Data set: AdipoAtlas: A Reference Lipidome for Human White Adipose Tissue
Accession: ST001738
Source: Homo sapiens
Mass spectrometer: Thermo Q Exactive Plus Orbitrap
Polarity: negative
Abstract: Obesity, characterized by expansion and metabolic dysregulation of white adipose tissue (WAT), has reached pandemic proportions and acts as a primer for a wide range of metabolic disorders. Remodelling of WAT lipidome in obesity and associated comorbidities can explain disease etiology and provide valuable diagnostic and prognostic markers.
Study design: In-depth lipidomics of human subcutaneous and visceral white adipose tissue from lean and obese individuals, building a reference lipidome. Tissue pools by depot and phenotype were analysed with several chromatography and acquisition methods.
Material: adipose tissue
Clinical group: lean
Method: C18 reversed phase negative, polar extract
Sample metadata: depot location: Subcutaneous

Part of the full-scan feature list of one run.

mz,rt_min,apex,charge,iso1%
132.868,31.96,1.8e6,-,-
112.985,31.96,1.4e6,-,-
132.868,32.07,1.7e6,-,-
132.868,32.17,1.9e6,-,-
178.978,32.22,2.4e6,-,-
206.972,32.45,1.3e6,-,-
132.868,32.71,1.8e6,-,-
112.985,32.90,1.4e6,-,-
132.868,32.95,1.8e6,-,-
112.985,33.00,1.3e6,-,-
178.978,33.04,2.4e6,-,-
132.868,33.11,1.8e6,-,-
132.868,33.23,1.7e6,-,-
178.978,33.36,2.4e6,-,-
112.985,33.36,1.4e6,-,-
178.978,33.56,2.4e6,-,-
178.978,33.68,2.4e6,-,-
132.868,33.68,1.8e6,-,-
132.868,33.72,1.8e6,-,-
112.985,33.81,1.4e6,-,-
